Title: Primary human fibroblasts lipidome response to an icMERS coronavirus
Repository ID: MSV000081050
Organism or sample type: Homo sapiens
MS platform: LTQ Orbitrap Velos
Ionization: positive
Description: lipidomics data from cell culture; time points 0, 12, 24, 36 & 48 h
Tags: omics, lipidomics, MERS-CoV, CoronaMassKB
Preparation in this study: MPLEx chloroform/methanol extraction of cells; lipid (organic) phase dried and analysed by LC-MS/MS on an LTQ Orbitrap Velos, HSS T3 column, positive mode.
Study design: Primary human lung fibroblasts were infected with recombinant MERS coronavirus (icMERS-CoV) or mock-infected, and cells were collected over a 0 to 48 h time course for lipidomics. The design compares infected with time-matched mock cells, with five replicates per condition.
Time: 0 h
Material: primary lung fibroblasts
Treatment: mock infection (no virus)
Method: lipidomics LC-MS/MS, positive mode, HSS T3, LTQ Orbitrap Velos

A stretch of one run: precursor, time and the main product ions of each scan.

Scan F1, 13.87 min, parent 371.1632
0-5% at m/z 128.9933,146.9422,205.1722,327.0435,339.2433.
5-25% at m/z 249.1823,259.2621,268.1926,353.2933.
25-100% at m/z 355.0875.

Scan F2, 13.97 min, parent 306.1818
5-25% at m/z 124.0945,139.0509,177.1020,246.2393,289.2311.
25-100% at m/z 183.1026,184.2141,222.1476,223.1277,288.2715.

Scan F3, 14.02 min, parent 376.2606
0-5% at m/z 98.0878,285.0333,321.3260,330.3687,344.1735.
5-25% at m/z 302.2528,309.1171,331.4065,359.3360.
25-100% at m/z 358.2965.

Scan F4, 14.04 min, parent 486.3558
5-25% at m/z 132.1547,265.2565,360.2910,426.4167,428.3623,441.3784,450.2010.
25-100% at m/z 399.3547,468.4952,469.4115.

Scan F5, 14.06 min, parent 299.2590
5-25% at m/z 207.0682,225.1578,249.1727,263.3038,267.2349,271.2528.
25-100% at m/z 199.0218,239.1407,281.2521,282.2000.

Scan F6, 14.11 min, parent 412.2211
0-5% at m/z 257.0898,369.2151.
5-25% at m/z 313.1525.
25-100% at m/z 355.1508,356.1582,412.2208.

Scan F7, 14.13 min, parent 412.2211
0-5% at m/z 357.1448,394.3885,395.4053.
5-25% at m/z 313.2482,369.2656.
25-100% at m/z 355.1949,356.1754.

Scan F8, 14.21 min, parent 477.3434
5-25% at m/z 94.0625,128.9532,164.9213,359.1548,373.2809,390.2356,432.3232,439.0964,477.3423.
25-100% at m/z 102.1277.

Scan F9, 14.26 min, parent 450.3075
0-5% at m/z 149.0399,365.1061,390.6623,394.2986.
5-25% at m/z 387.1068,391.3175,405.3140,432.3495,433.4354.
25-100% at m/z 392.2344.

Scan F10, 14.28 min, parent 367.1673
5-25% at m/z 149.1610,167.1997,239.2805,245.2787,310.7655,311.3798,339.3563,340.2204.
25-100% at m/z 309.1102,349.2323.

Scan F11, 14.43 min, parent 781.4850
5-25% at m/z 433.3294,678.2826,696.5953,726.1888.
25-100% at m/z 390.3562,721.3527,722.3710,724.8058,763.5329,764.2455.

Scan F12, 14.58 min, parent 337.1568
5-25% at m/z 109.0258,123.0860,165.1295,209.2688,243.2541,251.0916,263.2943,295.2017,301.2580.
25-100% at m/z 319.2892.
